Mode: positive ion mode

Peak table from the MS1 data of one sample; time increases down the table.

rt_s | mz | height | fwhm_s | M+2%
577 | 130.005 | 8.0e0 | 3 | -
577 | 157.080 | 3.0e0 | 4 | -
577 | 158.002 | 2.0e1 | 8 | -
577 | 159.963 | 1.8e1 | 8 | -
578 | 100.013 | 7.8e0 | 7 | -
578 | 199.995 | 9.6e0 | 7 | -
579 | 144.979 | 7.1e0 | 3 | -
579 | 102.091 | 4.1e0 | 2 | -
580 | 127.972 | 4.1e0 | 2 | -
580 | 148.978 | 3.0e0 | 2 | -
580 | 304.882 | 3.0e0 | 6 | -
580 | 184.982 | 2.7e1 | 4 | -
581 | 117.933 | 5.1e0 | 4 | -
581 | 110.523 | 6.1e0 | 5 | -
582 | 111.521 | 2.2e1 | 13 | -
582 | 115.966 | 2.2e1 | 11 | -
582 | 129.951 | 8.1e0 | 5 | -
582 | 109.514 | 4.1e0 | 5 | -
582 | 102.094 | 4.1e0 | 7 | -
583 | 102.020 | 1.1e1 | 5 | -
583 | 113.014 | 9.1e0 | 8 | -
583 | 101.504 | 5.1e0 | 3 | -
583 | 139.987 | 3.0e1 | 7 | -
583 | 275.896 | 6.1e0 | 5 | -
584 | 112.963 | 1.8e1 | 4 | -
585 | 143.962 | 2.3e1 | 11 | -
586 | 100.015 | 5.0e0 | 3 | -
586 | 154.991 | 2.2e1 | 9 | -
586 | 114.969 | 1.5e1 | 8 | -
587 | 153.981 | 1.1e1 | 7 | -
587 | 147.964 | 6.1e0 | 6 | -
587 | 165.983 | 9.1e0 | 5 | -
587 | 144.975 | 3.0e0 | 4 | -
588 | 145.937 | 1.5e1 | 5 | -
588 | 127.970 | 5.1e0 | 3 | -
588 | 184.085 | 5.1e0 | 5 | -
588 | 184.988 | 2.7e1 | 10 | -
589 | 171.994 | 1.8e1 | 5 | -
589 | 140.951 | 8.1e0 | 3 | -
589 | 145.930 | 1.9e1 | 6 | -
589 | 408.779 | 4.1e0 | 4 | -
589 | 114.010 | 3.0e0 | 5 | -
590 | 112.959 | 1.3e1 | 5 | -
590 | 138.986 | 5.1e0 | 4 | -
590 | 129.968 | 3.0e0 | 4 | -
590 | 166.988 | 3.0e0 | 4 | -
590 | 241.882 | 2.3e1 | 5 | -
590 | 102.014 | 1.3e1 | 3 | -
590 | 112.519 | 1.2e1 | 6 | -
591 | 183.078 | 1.3e1 | 4 | -
592 | 176.973 | 1.0e1 | 4 | -
592 | 223.986 | 8.1e0 | 6 | -
592 | 130.010 | 7.1e0 | 5 | -
592 | 303.902 | 9.1e0 | 3 | -
592 | 101.069 | 5.2e0 | 7 | -
592 | 117.965 | 5.1e0 | 5 | -
592 | 129.957 | 5.1e0 | 2 | -
593 | 111.981 | 2.6e1 | 14 | -
593 | 158.006 | 1.6e1 | 15 | -
594 | 111.522 | 1.9e1 | 12 | -
594 | 159.965 | 1.5e1 | 6 | -
594 | 158.883 | 3.0e0 | 3 | -
595 | 102.121 | 5.1e0 | 5 | -
595 | 114.974 | 7.5e0 | 7 | -
595 | 447.262 | 5.8e0 | 4 | -
596 | 109.518 | 5.1e0 | 4 | -
596 | 127.966 | 5.1e0 | 4 | -
596 | 333.212 | 3.0e0 | 4 | -
596 | 102.034 | 5.9e0 | 4 | -
597 | 169.981 | 1.8e1 | 11 | -
597 | 125.971 | 5.1e0 | 7 | -
597 | 259.890 | 6.1e0 | 5 | -
597 | 350.254 | 3.0e0 | 4 | -
598 | 119.086 | 3.0e0 | 6 | -
598 | 415.216 | 3.3e1 | 8 | -
598 | 184.985 | 2.8e1 | 4 | -
598 | 460.286 | 1.2e1 | 3 | -
598 | 165.991 | 8.1e0 | 6 | -
599 | 102.009 | 6.1e0 | 5 | -
599 | 151.984 | 4.5e0 | 5 | -
600 | 135.963 | 3.0e0 | 4 | -
600 | 140.992 | 1.6e1 | 4 | -
601 | 112.966 | 8.9e0 | 3 | -
601 | 109.524 | 4.1e0 | 5 | -
602 | 142.986 | 6.9e0 | 3 | -
602 | 142.961 | 6.3e0 | 3 | -
602 | 159.968 | 1.7e1 | 6 | -
602 | 171.993 | 1.3e1 | 7 | -
603 | 100.509 | 3.1e1 | 47 | -
603 | 112.517 | 1.5e1 | 9 | -
603 | 275.890 | 5.1e0 | 4 | -
603 | 453.812 | 5.1e0 | 3 | -
603 | 127.967 | 4.1e0 | 5 | -
604 | 158.003 | 2.1e1 | 9 | -
604 | 100.013 | 1.0e1 | 5 | -
604 | 147.970 | 5.1e0 | 4 | -
604 | 131.968 | 5.1e0 | 3 | -
604 | 143.963 | 1.8e1 | 6 | -
604 | 110.517 | 7.1e0 | 4 | -
605 | 140.995 | 1.3e1 | 3 | -
605 | 387.826 | 4.1e0 | 3 | -
606 | 111.982 | 2.3e1 | 14 | -
606 | 143.047 | 3.0e0 | 5 | -
606 | 112.115 | 3.0e0 | 4 | -
607 | 158.007 | 1.8e1 | 3 | -
607 | 100.009 | 1.2e1 | 4 | -
607 | 144.980 | 1.0e1 | 5 | -
607 | 523.273 | 4.1e0 | 5 | -
608 | 101.009 | 5.9e0 | 5 | -
608 | 110.018 | 3.6e1 | 35 | -
608 | 241.883 | 2.5e1 | 3 | -
608 | 101.507 | 8.1e0 | 5 | -
609 | 139.989 | 3.1e1 | 14 | -
609 | 367.146 | 3.3e1 | 5 | -
609 | 111.523 | 2.1e1 | 14 | -
609 | 701.332 | 5.1e0 | 3 | -
610 | 196.005 | 3.0e0 | 4 | -
610 | 497.319 | 3.3e1 | 5 | -
610 | 335.261 | 2.1e1 | 3 | -
610 | 143.979 | 1.3e1 | 5 | -
610 | 569.235 | 7.1e0 | 7 | -
611 | 140.957 | 1.0e1 | 5 | -
611 | 128.952 | 3.9e1 | 11 | -
611 | 139.991 | 2.5e1 | 5 | -
611 | 366.640 | 1.1e1 | 3 | -
611 | 223.995 | 1.0e1 | 6 | -
611 | 125.962 | 5.1e0 | 5 | -
612 | 366.144 | 2.1e1 | 3 | -
612 | 111.518 | 1.9e1 | 6 | -
612 | 140.998 | 1.1e1 | 5 | -
612 | 347.295 | 9.0e0 | 6 | -
612 | 117.959 | 6.1e0 | 4 | -
613 | 274.859 | 9.1e0 | 4 | -
613 | 167.979 | 3.0e0 | 3 | -
613 | 699.357 | 3.6e1 | 10 | -
614 | 182.979 | 2.2e1 | 3 | -
614 | 102.121 | 4.1e0 | 7 | -
614 | 100.011 | 8.8e0 | 8 | -
614 | 142.986 | 8.1e0 | 5 | -
615 | 114.973 | 1.0e1 | 5 | -
616 | 126.962 | 5.1e0 | 3 | -
616 | 335.258 | 2.3e1 | 6 | -
616 | 109.521 | 4.1e0 | 4 | -
617 | 346.301 | 2.1e1 | 3 | -
617 | 124.953 | 6.1e0 | 6 | -
617 | 140.959 | 5.1e0 | 4 | -
617 | 129.965 | 3.3e0 | 3 | -
617 | 102.017 | 6.5e0 | 3 | -
617 | 142.998 | 6.1e0 | 5 | -
617 | 732.289 | 5.1e0 | 3 | -
617 | 137.990 | 4.9e0 | 3 | -
618 | 156.972 | 1.6e1 | 6 | -
618 | 478.293 | 3.0e0 | 4 | -
618 | 140.993 | 1.7e1 | 6 | -
618 | 700.352 | 1.1e1 | 3 | -
618 | 275.877 | 5.4e0 | 3 | -
618 | 171.155 | 5.1e0 | 4 | -
619 | 469.126 | 4.1e0 | 4 | -
621 | 114.970 | 5.4e0 | 2 | -
621 | 519.173 | 3.4e0 | 2 | -
622 | 158.002 | 2.0e1 | 3 | -
622 | 165.992 | 9.1e0 | 3 | -
622 | 101.069 | 6.2e0 | 4 | -
622 | 213.151 | 6.1e0 | 5 | -
622 | 113.012 | 2.0e1 | 4 | -
623 | 241.888 | 2.7e1 | 16 | -
623 | 115.969 | 2.3e1 | 8 | -
623 | 111.518 | 1.6e1 | 5 | -
623 | 159.965 | 1.6e1 | 3 | -
623 | 100.013 | 8.1e0 | 5 | -
623 | 125.963 | 6.9e0 | 2 | -
623 | 111.982 | 1.4e1 | 3 | -
623 | 412.204 | 8.1e0 | 3 | -
623 | 151.983 | 3.0e0 | 5 | -
624 | 184.982 | 3.4e1 | 5 | -
624 | 111.522 | 2.3e1 | 18 | -
624 | 117.961 | 8.1e0 | 2 | -
624 | 109.520 | 5.1e0 | 3 | -
624 | 169.982 | 1.4e1 | 3 | -
625 | 154.992 | 1.7e1 | 5 | -
625 | 110.520 | 8.1e0 | 2 | -
625 | 734.308 | 7.1e0 | 5 | -
625 | 699.345 | 4.3e1 | 4 | -
625 | 261.223 | 3.0e1 | 4 | -
625 | 366.148 | 2.4e1 | 5 | -
625 | 243.894 | 9.1e0 | 6 | -
625 | 293.222 | 7.1e0 | 4 | -
627 | 159.970 | 1.3e1 | 7 | -
627 | 139.986 | 2.4e1 | 5 | -
627 | 368.155 | 2.3e1 | 8 | -
627 | 102.008 | 5.1e0 | 5 | -
627 | 131.971 | 3.0e0 | 5 | -
628 | 731.289 | 3.7e1 | 13 | -
628 | 115.970 | 2.3e1 | 4 | -
628 | 112.960 | 1.2e1 | 5 | -
628 | 649.211 | 3.0e0 | 5 | -
629 | 695.403 | 3.5e1 | 11 | -
629 | 366.651 | 1.5e1 | 7 | -
629 | 100.014 | 9.1e0 | 4 | -
629 | 139.990 | 3.0e1 | 19 | -
629 | 154.986 | 1.8e1 | 4 | -
629 | 303.889 | 8.1e0 | 4 | -
629 | 146.976 | 5.1e0 | 5 | -
630 | 128.954 | 4.2e1 | 10 | -
630 | 577.288 | 8.1e0 | 3 | -
630 | 335.259 | 3.9e1 | 8 | -
630 | 659.358 | 3.3e1 | 12 | -
630 | 477.275 | 3.2e1 | 5 | -
630 | 112.518 | 1.4e1 | 24 | -
630 | 101.064 | 5.1e0 | 4 | -
632 | 165.996 | 1.1e1 | 3 | -
632 | 286.119 | 8.1e0 | 4 | -
633 | 366.149 | 2.0e1 | 2 | -
633 | 110.524 | 5.1e0 | 5 | -
633 | 275.893 | 4.1e0 | 5 | -
634 | 111.980 | 1.8e1 | 10 | -
634 | 114.970 | 1.0e1 | 4 | -
635 | 117.962 | 1.1e1 | 8 | -
635 | 101.508 | 6.1e0 | 4 | -
635 | 124.956 | 5.5e0 | 5 | -
635 | 154.990 | 1.9e1 | 3 | -
635 | 114.020 | 3.0e0 | 7 | -
636 | 142.990 | 1.1e1 | 5 | -
636 | 101.074 | 8.1e0 | 6 | -
636 | 100.015 | 1.3e1 | 4 | -
636 | 145.922 | 7.1e0 | 4 | -
636 | 199.989 | 7.1e0 | 5 | -
636 | 696.428 | 6.1e0 | 6 | -
637 | 113.015 | 1.4e1 | 12 | -
637 | 520.990 | 5.1e0 | 5 | -
637 | 184.987 | 2.5e1 | 3 | -
637 | 143.963 | 1.9e1 | 5 | -
638 | 128.953 | 4.1e1 | 6 | -
638 | 171.152 | 4.1e0 | 4 | -
638 | 176.972 | 3.7e0 | 4 | -
639 | 111.520 | 2.3e1 | 12 | -
639 | 242.879 | 5.1e0 | 4 | -
639 | 336.246 | 5.1e0 | 3 | -
639 | 181.119 | 4.6e0 | 5 | -
639 | 110.019 | 4.1e1 | 23 | -
639 | 101.511 | 3.9e0 | 4 | -
640 | 492.274 | 2.1e1 | 5 | -
640 | 113.014 | 1.6e1 | 10 | -
640 | 694.396 | 3.1e1 | 6 | -
640 | 112.958 | 1.6e1 | 5 | -
640 | 112.519 | 1.5e1 | 14 | -
641 | 261.218 | 9.1e0 | 5 | -
642 | 730.275 | 2.4e1 | 4 | -
642 | 733.295 | 8.1e0 | 6 | -
643 | 124.959 | 9.1e0 | 3 | -
643 | 336.265 | 7.1e0 | 8 | -
643 | 659.379 | 5.6e0 | 5 | -
643 | 128.029 | 3.0e0 | 4 | -
643 | 497.306 | 1.0e1 | 3 | -
643 | 277.114 | 4.2e0 | 6 | -
644 | 113.019 | 1.5e1 | 4 | -
644 | 110.517 | 6.1e0 | 7 | -
644 | 102.011 | 5.1e0 | 4 | -
644 | 699.364 | 2.2e1 | 4 | -
644 | 114.973 | 1.1e1 | 5 | -
644 | 101.073 | 8.1e0 | 8 | -
645 | 139.989 | 3.3e1 | 8 | -
645 | 730.293 | 3.1e1 | 4 | -
645 | 241.891 | 1.6e1 | 4 | -
645 | 117.936 | 5.0e0 | 3 | -
645 | 282.907 | 5.1e0 | 4 | -
646 | 117.964 | 1.0e1 | 3 | -
646 | 130.005 | 9.1e0 | 7 | -
646 | 304.886 | 5.1e0 | 5 | -
646 | 163.996 | 6.1e0 | 4 | -
647 | 111.983 | 1.4e1 | 2 | -
647 | 169.983 | 1.2e1 | 4 | -
647 | 159.972 | 9.1e0 | 4 | -
647 | 731.288 | 2.0e1 | 7 | -
647 | 100.009 | 1.1e1 | 6 | -
647 | 295.234 | 3.0e0 | 4 | -
648 | 700.361 | 9.1e0 | 3 | -
648 | 184.984 | 2.5e1 | 4 | -
648 | 144.984 | 9.1e0 | 3 | -
648 | 366.143 | 8.1e0 | 4 | -
648 | 101.504 | 3.0e0 | 7 | -
649 | 243.211 | 6.8e0 | 6 | -
649 | 128.952 | 3.8e1 | 13 | -
650 | 169.978 | 2.0e1 | 5 | -
650 | 111.979 | 1.7e1 | 3 | -
650 | 147.961 | 5.1e0 | 3 | -
651 | 109.514 | 3.0e0 | 5 | -
651 | 278.217 | 2.0e1 | 5 | -
651 | 159.966 | 1.4e1 | 5 | -
651 | 130.013 | 8.1e0 | 4 | -
652 | 111.523 | 2.6e1 | 11 | -
652 | 295.219 | 3.0e0 | 5 | -
652 | 184.989 | 3.1e1 | 4 | -
652 | 111.519 | 2.8e1 | 4 | -
652 | 113.016 | 1.5e1 | 4 | -
653 | 159.971 | 1.9e1 | 4 | -
653 | 595.294 | 5.1e0 | 4 | -
654 | 154.988 | 2.1e1 | 7 | -
654 | 144.980 | 8.5e0 | 4 | -
654 | 188.974 | 3.0e0 | 5 | -
655 | 110.018 | 3.8e1 | 11 | -
655 | 140.998 | 2.1e1 | 2 | -
655 | 100.010 | 1.0e1 | 8 | -
655 | 149.961 | 4.1e0 | 5 | -
655 | 282.906 | 4.1e0 | 3 | -
655 | 112.127 | 3.0e0 | 5 | -
655 | 130.968 | 3.9e1 | 27 | -
655 | 109.521 | 4.1e0 | 5 | -
655 | 432.899 | 3.6e0 | 3 | -
655 | 295.219 | 3.0e0 | 5 | -
656 | 487.240 | 1.9e1 | 3 | -
656 | 335.246 | 9.1e0 | 5 | -
656 | 127.966 | 4.2e0 | 5 | -
656 | 195.993 | 3.0e0 | 3 | -
657 | 505.258 | 3.6e1 | 5 | -
657 | 334.252 | 2.7e1 | 6 | -
657 | 137.987 | 3.0e0 | 4 | -
657 | 287.622 | 3.0e0 | 4 | -
657 | 143.962 | 2.4e1 | 5 | -
657 | 109.111 | 3.0e0 | 4 | -
658 | 112.520 | 1.5e1 | 12 | -
658 | 114.974 | 8.1e0 | 3 | -
658 | 145.927 | 1.1e1 | 4 | -
658 | 138.979 | 4.6e0 | 4 | -
659 | 559.166 | 1.3e1 | 4 | -
659 | 128.954 | 3.8e1 | 29 | -
659 | 184.987 | 2.9e1 | 4 | -
659 | 100.012 | 1.0e1 | 3 | -
659 | 153.994 | 8.1e0 | 5 | -
659 | 103.955 | 4.2e0 | 3 | -
659 | 495.310 | 4.1e0 | 3 | -
660 | 165.990 | 1.1e1 | 5 | -
661 | 110.520 | 8.1e0 | 6 | -
661 | 278.220 | 1.6e1 | 5 | -
662 | 142.995 | 5.1e0 | 3 | -
662 | 130.966 | 2.9e1 | 5 | -
662 | 140.995 | 2.1e1 | 8 | -
662 | 101.011 | 5.1e0 | 5 | -
663 | 505.262 | 2.7e1 | 4 | -
663 | 124.963 | 2.1e0 | 4 | -
663 | 506.260 | 1.6e1 | 4 | -
663 | 113.019 | 1.3e1 | 6 | -
663 | 114.969 | 8.1e0 | 11 | -
663 | 204.959 | 3.0e0 | 5 | -
665 | 112.964 | 1.3e1 | 4 | -
665 | 153.984 | 1.1e1 | 5 | -
665 | 109.022 | 5.1e0 | 4 | -
665 | 112.516 | 1.6e1 | 5 | -
666 | 581.283 | 1.2e1 | 3 | -
666 | 596.304 | 8.1e0 | 6 | -
666 | 241.884 | 2.5e1 | 8 | -
666 | 494.316 | 1.1e1 | 4 | -
666 | 535.227 | 6.1e0 | 4 | -
667 | 165.982 | 1.6e1 | 5 | -
667 | 633.198 | 2.6e1 | 5 | -
667 | 103.958 | 4.1e0 | 7 | -
668 | 313.909 | 5.1e0 | 5 | -
669 | 110.019 | 3.9e1 | 34 | -
669 | 632.196 | 2.1e1 | 7 | -
669 | 240.097 | 8.1e0 | 4 | -
669 | 102.129 | 6.1e0 | 3 | -
670 | 278.225 | 1.5e1 | 4 | -
670 | 101.066 | 6.1e0 | 5 | -
670 | 125.970 | 4.1e0 | 4 | -
670 | 288.637 | 1.0e1 | 6 | -
671 | 138.981 | 8.1e0 | 4 | -
672 | 143.959 | 2.2e1 | 4 | -
672 | 261.225 | 1.0e1 | 6 | -
672 | 524.275 | 8.1e0 | 4 | -
672 | 596.341 | 6.1e0 | 3 | -
672 | 101.012 | 5.1e0 | 5 | -
673 | 159.969 | 1.3e1 | 4 | -
673 | 124.958 | 5.1e0 | 6 | -
673 | 111.520 | 3.0e1 | 39 | -
673 | 115.963 | 2.6e1 | 4 | -
673 | 114.968 | 9.1e0 | 7 | -
673 | 130.008 | 7.5e0 | 4 | -
673 | 101.509 | 6.1e0 | 4 | -
674 | 130.967 | 3.1e1 | 3 | -
674 | 505.255 | 3.0e1 | 10 | -
674 | 533.328 | 4.1e0 | 4 | -
674 | 337.277 | 2.0e1 | 5 | -
674 | 117.958 | 1.0e1 | 11 | -
675 | 165.985 | 1.2e1 | 6 | -
675 | 144.988 | 8.5e0 | 7 | -
675 | 153.985 | 6.1e0 | 5 | -
675 | 537.303 | 2.0e1 | 7 | -
675 | 452.234 | 1.7e1 | 9 | -
675 | 158.002 | 1.7e1 | 6 | -
676 | 154.987 | 2.4e1 | 5 | -
676 | 143.963 | 2.3e1 | 7 | -
676 | 112.517 | 1.5e1 | 10 | -
676 | 634.196 | 6.1e0 | 3 | -
677 | 302.975 | 5.0e0 | 5 | -
677 | 186.964 | 3.4e1 | 3 | -
677 | 110.022 | 3.2e1 | 4 | -
678 | 527.239 | 2.2e1 | 5 | -
678 | 114.080 | 3.0e0 | 6 | -
679 | 505.254 | 3.6e1 | 6 | -
679 | 113.016 | 2.0e1 | 27 | -
